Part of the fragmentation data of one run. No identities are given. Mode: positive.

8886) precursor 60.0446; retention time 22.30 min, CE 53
1. 60.0448   242
2. 60.0561   1000
3. 60.0812   280

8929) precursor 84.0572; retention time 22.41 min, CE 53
1. 56.0500   1000

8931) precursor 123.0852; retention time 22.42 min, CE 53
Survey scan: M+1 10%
1. 52.4187   443
2. 56.3910   494
3. 75.2982   488
4. 96.0446   1000

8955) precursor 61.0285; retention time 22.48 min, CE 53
1. 50.0127   903
2. 54.1579   947
3. 55.9672   1000

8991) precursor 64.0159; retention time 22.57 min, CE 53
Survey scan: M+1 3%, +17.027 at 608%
1. 54.0724   1000
2. 54.9502   888
3. 54.9823   760
4. 61.4999   916

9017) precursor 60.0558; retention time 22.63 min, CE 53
1. 60.0449   210
2. 60.0561   1000
3. 60.0812   284

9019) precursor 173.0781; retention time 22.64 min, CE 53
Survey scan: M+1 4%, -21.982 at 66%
1. 85.9165   531
2. 86.0968   830
3. 116.9017   516
4. 131.1669   507
5. 173.0792   1000

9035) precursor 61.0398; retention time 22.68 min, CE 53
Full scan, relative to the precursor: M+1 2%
1. 61.0401   1000
2. 61.0846   17

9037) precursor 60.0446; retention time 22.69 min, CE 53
1. 60.0448   213
2. 60.0561   1000
3. 60.0812   260

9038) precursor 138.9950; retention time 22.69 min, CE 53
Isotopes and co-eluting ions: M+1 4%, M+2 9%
1. 52.3835   552
2. 54.4751   549
3. 61.6825   580
4. 72.1507   585
5. 72.9373   1000
6. 81.6288   596
7. 123.0516   708

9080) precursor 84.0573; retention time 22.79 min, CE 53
1. 56.0498   1000
2. 56.0524   226
3. 74.0965   273

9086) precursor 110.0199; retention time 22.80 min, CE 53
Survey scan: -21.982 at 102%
1. 55.9882   884
2. 67.0420   1000
3. 88.4874   913

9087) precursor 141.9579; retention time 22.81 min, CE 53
1. 53.0032   694
2. 59.4648   917
3. 91.9516   1000
4. 94.3888   785
5. 95.6553   989

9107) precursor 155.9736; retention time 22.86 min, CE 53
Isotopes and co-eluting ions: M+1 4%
1. 74.6001   792
2. 78.7387   871
3. 85.0784   940
4. 95.4574   832
5. 120.8819   882
6. 130.7319   1000
7. 146.8303   844

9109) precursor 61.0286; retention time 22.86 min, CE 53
1. 61.0401   1000
2. 61.0846   23

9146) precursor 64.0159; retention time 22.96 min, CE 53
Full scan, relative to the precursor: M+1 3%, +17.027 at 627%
1. 50.5370   916
2. 54.2996   813
3. 59.4303   1000
4. 60.1460   982

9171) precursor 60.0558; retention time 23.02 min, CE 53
1. 60.0448   237
2. 60.0561   1000
3. 60.0812   270

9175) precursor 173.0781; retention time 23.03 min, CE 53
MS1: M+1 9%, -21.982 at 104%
1. 63.4429   534
2. 71.2849   594
3. 76.0163   634
4. 86.0967   917
5. 96.7964   670
6. 110.7376   579
7. 111.4228   521
8. 125.4978   665
9. 162.6455   597
10. 173.0775   1000

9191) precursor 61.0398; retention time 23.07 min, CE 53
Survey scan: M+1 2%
1. 52.1117   11
2. 52.6323   10
3. 61.0401   1000

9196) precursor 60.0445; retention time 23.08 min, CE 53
1. 60.0448   237
2. 60.0561   1000
3. 60.0812   282

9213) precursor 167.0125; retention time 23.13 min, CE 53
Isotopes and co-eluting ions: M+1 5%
1. 61.9919   377
2. 84.9599   1000
3. 126.0187   912
4. 156.1327   394

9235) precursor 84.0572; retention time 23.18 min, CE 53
1. 56.0499   1000

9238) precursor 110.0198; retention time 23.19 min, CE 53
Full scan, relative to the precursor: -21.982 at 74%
1. 57.8599   897
2. 57.9890   1000
3. 71.3653   936
4. 76.4943   825
5. 83.1453   832
6. 95.1236   890

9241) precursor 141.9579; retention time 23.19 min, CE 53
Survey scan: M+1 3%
1. 51.1661   667
2. 54.9959   694
3. 57.4871   1000
4. 60.7777   810
5. 101.0792   828
6. 110.9623   777

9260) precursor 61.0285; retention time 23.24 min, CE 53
1. 55.1048   918
2. 57.1799   1000

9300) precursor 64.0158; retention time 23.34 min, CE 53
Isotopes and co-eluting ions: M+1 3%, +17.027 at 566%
1. 51.1978   900
2. 57.9867   878
3. 64.0185   1000

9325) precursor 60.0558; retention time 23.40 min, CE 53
1. 56.9545   5
2. 60.0561   1000

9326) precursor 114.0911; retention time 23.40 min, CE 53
1. 78.0346   165
2. 114.0919   1000

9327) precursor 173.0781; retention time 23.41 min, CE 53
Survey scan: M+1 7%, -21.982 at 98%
1. 86.0968   665
2. 101.8688   586
3. 171.1972   521
4. 173.0788   1000

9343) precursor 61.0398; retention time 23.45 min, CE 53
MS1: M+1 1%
1. 53.1938   10
2. 61.0401   1000

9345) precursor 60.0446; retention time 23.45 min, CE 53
1. 60.0448   222
2. 60.0561   1000
3. 60.0812   242

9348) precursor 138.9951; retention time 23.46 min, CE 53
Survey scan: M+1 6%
1. 77.1628   902
2. 83.3420   913
3. 104.3652   1000

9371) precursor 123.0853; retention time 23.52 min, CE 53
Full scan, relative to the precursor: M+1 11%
1. 52.2540   217
2. 56.2538   216
3. 57.8182   199
4. 65.6150   212
5. 80.0497   687
6. 96.0446   1000

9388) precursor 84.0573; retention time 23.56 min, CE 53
1. 56.0499   1000
2. 64.9359   201

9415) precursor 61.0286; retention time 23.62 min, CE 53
1. 61.0401   1000
2. 61.0846   22
3. 61.3959   10

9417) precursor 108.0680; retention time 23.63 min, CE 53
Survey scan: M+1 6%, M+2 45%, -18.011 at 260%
1. 54.9966   973
2. 55.4458   858
3. 63.4992   882
4. 66.4483   890
5. 79.1155   923
6. 82.8883   949
7. 83.4641   955
8. 86.2351   786
9. 98.8748   1000

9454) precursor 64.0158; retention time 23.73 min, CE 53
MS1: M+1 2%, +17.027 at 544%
1. 52.3361   893
2. 56.8115   1000

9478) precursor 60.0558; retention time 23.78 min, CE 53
1. 60.0448   220
2. 60.0561   1000
3. 60.0812   242

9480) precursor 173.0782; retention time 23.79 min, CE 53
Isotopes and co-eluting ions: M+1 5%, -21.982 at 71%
1. 84.9457   943
2. 86.0965   912
3. 94.8866   1000
4. 173.0799   973

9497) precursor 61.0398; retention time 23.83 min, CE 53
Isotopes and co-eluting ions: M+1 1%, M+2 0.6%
1. 53.9375   11
2. 56.8794   10
3. 56.9316   11
4. 58.1375   11
5. 61.0401   1000

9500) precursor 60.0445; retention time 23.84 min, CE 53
1. 60.0448   218
2. 60.0561   1000
3. 60.0812   261

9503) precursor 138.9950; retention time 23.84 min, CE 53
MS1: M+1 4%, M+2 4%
1. 54.0462   683
2. 54.5159   697
3. 61.5988   689
4. 66.2327   698
5. 72.8186   733
6. 79.8949   1000
7. 91.9501   806
8. 105.3062   725
9. 121.1961   795
10. 127.2958   828

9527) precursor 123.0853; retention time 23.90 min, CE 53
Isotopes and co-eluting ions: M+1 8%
1. 52.8929   278
2. 60.9636   285
3. 80.0495   737
4. 96.0446   1000

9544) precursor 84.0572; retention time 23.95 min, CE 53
1. 56.0499   1000
2. 58.7779   240
3. 59.1167   270
4. 63.8377   264
5. 66.3008   249

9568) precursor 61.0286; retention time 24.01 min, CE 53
1. 61.0401   1000
2. 61.0846   13

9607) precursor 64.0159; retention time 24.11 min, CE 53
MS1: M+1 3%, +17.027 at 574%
1. 54.5304   1000
2. 60.9224   950

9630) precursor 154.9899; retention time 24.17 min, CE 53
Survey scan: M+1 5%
1. 72.9374   1000
2. 91.9510   568
3. 114.0918   813

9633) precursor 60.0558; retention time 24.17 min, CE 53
1. 60.0448   228
2. 60.0561   1000
3. 60.0812   266

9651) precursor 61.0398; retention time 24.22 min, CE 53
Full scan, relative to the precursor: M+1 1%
1. 61.0401   1000
2. 61.0846   21

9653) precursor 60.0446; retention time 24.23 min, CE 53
1. 60.0448   235
2. 60.0561   1000
3. 60.0812   258

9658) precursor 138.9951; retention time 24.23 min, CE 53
1. 55.8659   868
2. 91.9503   1000
3. 117.5047   830
4. 119.9728   872

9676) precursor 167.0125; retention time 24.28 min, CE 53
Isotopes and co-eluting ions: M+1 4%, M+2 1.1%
1. 84.9599   1000
2. 90.0270   784
3. 121.1141   832
4. 126.0192   1000

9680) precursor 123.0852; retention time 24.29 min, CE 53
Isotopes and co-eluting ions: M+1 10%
1. 59.0188   305
2. 77.0913   545
3. 80.0498   657
4. 91.9527   368
5. 96.0448   1000

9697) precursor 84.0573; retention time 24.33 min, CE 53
1. 56.0499   1000
2. 68.8850   173

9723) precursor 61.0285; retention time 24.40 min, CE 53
1. 61.0401   1000
2. 61.0845   19

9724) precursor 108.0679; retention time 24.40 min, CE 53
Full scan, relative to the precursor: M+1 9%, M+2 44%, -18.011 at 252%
1. 51.8859   962
2. 57.3619   867
3. 65.4062   1000

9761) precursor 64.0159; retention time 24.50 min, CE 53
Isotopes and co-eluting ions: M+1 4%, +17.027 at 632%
1. 52.1072   874
2. 53.2692   862
3. 64.0186   1000

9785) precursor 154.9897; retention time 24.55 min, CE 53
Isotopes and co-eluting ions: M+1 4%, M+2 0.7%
1. 72.9372   1000
2. 86.1018   509
3. 90.9485   677
4. 114.0918   814

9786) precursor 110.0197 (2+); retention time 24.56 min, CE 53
1. 78.8159   798
2. 85.2448   720
3. 91.9509   1000
4. 151.9551   832
5. 181.7303   942
6. 191.0723   869

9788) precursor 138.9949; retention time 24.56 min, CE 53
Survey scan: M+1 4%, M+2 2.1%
1. 54.0214   752
2. 64.1971   937
3. 66.4255   770
4. 68.6145   924
5. 91.9525   1000
6. 105.7453   875
7. 108.9143   934
8. 121.1888   932

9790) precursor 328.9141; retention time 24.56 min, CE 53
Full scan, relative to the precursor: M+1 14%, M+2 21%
1. 61.4496   772
2. 74.4323   883
3. 90.5558   1000
4. 110.0300   909
5. 117.6789   870
6. 161.0581   932
7. 316.4046   1000

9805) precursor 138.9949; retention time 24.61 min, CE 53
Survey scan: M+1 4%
1. 68.1169   820
2. 68.5250   796
3. 92.1108   1000

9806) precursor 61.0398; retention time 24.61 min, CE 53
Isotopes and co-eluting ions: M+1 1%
1. 60.0556   12
2. 61.0401   1000
3. 61.0844   13

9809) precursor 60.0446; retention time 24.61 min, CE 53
1. 60.0449   238
2. 60.0561   1000
3. 60.0812   264

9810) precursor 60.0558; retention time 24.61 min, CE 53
1. 60.0448   236
2. 60.0561   1000
3. 60.0812   264

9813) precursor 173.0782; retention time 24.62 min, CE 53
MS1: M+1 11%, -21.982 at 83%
1. 65.6446   494
2. 66.5789   480
3. 86.0965   710
4. 87.7246   478
5. 89.6549   515
6. 107.9867   558
7. 173.0791   1000

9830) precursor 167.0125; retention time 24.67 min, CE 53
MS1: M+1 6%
1. 91.9507   574
2. 125.0152   468
3. 126.0191   1000
4. 129.0215   549

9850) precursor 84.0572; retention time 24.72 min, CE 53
1. 53.4528   374
2. 56.0500   1000
3. 58.6034   361
4. 59.3306   398

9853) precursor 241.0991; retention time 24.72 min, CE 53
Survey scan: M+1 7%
1. 100.9965   118
2. 127.0126   769
3. 128.0161   1000
4. 211.1069   123
5. 241.0993   164

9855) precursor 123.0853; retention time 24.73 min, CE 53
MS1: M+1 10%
1. 80.0496   1000
2. 96.0449   898

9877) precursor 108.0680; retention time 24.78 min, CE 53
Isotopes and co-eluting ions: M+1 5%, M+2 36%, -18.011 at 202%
1. 54.5140   749
2. 55.2089   850
3. 74.7449   1000
4. 94.7298   964
5. 104.1967   868

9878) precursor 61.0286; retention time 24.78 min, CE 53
1. 50.8763   1000
2. 56.1695   950

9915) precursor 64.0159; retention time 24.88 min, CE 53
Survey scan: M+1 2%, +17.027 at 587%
1. 55.5482   1000

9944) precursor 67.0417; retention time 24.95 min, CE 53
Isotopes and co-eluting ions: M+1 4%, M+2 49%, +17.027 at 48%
1. 62.5055   1000
2. 63.3477   902

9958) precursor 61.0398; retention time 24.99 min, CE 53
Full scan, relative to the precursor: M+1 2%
1. 57.6279   13
2. 61.0401   1000

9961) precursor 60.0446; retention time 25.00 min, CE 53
1. 60.0448   263
2. 60.0561   1000
3. 60.0812   291

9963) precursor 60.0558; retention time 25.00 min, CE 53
1. 60.0449   263
2. 60.0561   1000
3. 60.0812   318

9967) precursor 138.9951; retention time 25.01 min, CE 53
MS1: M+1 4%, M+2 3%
1. 57.9520   929
2. 58.9441   877
3. 59.9614   1000

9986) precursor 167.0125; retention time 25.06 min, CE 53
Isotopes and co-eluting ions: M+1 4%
1. 50.3811   706
2. 54.0654   702
3. 56.5686   686
4. 63.9838   776
5. 64.6648   773
6. 82.1313   751
7. 126.0191   1000

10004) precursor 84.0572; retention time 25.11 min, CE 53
1. 56.0499   1000

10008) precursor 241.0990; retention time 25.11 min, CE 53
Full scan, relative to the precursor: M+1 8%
1. 116.0582   306
2. 127.0131   1000
3. 128.0161   908
4. 241.1006   407

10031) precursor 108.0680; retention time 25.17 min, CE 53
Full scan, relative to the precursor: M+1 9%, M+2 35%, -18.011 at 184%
1. 50.6941   888
2. 61.9934   1000

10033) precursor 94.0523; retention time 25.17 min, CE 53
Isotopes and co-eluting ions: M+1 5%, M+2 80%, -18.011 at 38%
1. 52.2679   608
2. 54.0343   1000
3. 54.1191   586
4. 58.4200   573
5. 62.3112   613
6. 73.2311   633
7. 82.7198   650
8. 88.9550   654

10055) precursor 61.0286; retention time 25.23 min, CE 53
1. 59.0228   1000

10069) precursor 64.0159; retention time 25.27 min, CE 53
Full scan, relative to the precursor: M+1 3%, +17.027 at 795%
1. 50.8547   565
2. 53.7031   561
3. 55.9951   580
4. 57.9636   603
5. 58.1342   738
6. 58.6703   722
7. 59.2007   785
8. 60.3499   594
9. 62.1012   691
10. 64.0185   1000

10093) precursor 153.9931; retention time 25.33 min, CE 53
1. 52.6624   606
2. 54.7722   601
3. 57.5593   600
4. 69.4368   703
5. 72.9374   1000
6. 80.0243   702
7. 110.6093   629
8. 121.0673   628
9. 122.1807   746
10. 146.4798   722

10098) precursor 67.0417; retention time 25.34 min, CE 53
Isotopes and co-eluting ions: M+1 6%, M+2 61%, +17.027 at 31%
1. 50.0074   1000
2. 63.3645   995

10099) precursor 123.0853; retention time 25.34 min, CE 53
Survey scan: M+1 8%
1. 51.9163   454
2. 80.0498   851
3. 96.0445   1000
4. 116.0539   480

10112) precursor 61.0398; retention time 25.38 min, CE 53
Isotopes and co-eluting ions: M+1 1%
1. 59.3169   13
2. 61.0401   1000

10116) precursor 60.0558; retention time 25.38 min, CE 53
1. 60.0448   243
2. 60.0561   1000
3. 60.0812   348

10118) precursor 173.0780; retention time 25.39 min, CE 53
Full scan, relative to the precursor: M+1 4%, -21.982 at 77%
1. 55.8257   411
2. 63.2288   499
3. 70.6112   467
4. 73.1874   463
5. 73.7603   434
6. 86.0966   1000
7. 128.3037   494

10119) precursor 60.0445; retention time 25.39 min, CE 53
1. 60.0448   224
2. 60.0561   1000
3. 60.0812   313

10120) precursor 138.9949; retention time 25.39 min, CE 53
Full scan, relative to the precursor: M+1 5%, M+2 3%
1. 69.3488   848
2. 70.9397   872
3. 75.7069   919
4. 93.1386   1000

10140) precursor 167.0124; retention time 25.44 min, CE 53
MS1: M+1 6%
1. 75.3606   343
2. 78.5283   335
3. 82.4805   268
4. 92.7303   299
5. 100.2220   297
6. 114.6734   337
7. 125.0157   406
8. 126.0192   1000
9. 131.5919   336

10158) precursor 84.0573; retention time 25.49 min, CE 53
1. 53.0916   341
2. 56.0499   1000
3. 74.5555   450
4. 80.2405   326

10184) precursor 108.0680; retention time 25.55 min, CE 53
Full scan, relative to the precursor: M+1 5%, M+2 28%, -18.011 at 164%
1. 61.6478   854
2. 67.7628   772
3. 84.8849   945
4. 102.0133   1000

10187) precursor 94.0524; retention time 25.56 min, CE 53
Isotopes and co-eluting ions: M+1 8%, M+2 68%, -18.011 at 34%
1. 50.1759   855
2. 52.7062   897
3. 53.8975   886
4. 54.0346   900
5. 59.1625   1000

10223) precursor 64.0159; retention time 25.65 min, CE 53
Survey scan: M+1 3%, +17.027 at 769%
1. 53.7597   761
2. 55.1507   879
3. 55.4152   782
4. 55.6584   754
5. 61.4359   921
6. 64.0186   1000

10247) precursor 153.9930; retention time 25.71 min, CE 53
1. 53.9778   725
2. 64.6383   667
3. 72.9374   730
4. 76.5755   858
5. 111.0920   917
6. 124.6346   845
7. 138.2442   780
8. 140.5100   1000

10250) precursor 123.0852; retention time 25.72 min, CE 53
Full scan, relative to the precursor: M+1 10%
1. 57.2544   376
2. 66.4706   386
3. 68.7718   411
4. 80.0496   497
5. 96.0444   1000
6. 107.1634   437
7. 114.9577   409

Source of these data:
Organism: Rattus norvegicus
MS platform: Thermo Q Exactive Orbitrap
Time: 3 weeks treatment
Treatment: vehicle (saline)
Health: control (group housed)
Material: serum
This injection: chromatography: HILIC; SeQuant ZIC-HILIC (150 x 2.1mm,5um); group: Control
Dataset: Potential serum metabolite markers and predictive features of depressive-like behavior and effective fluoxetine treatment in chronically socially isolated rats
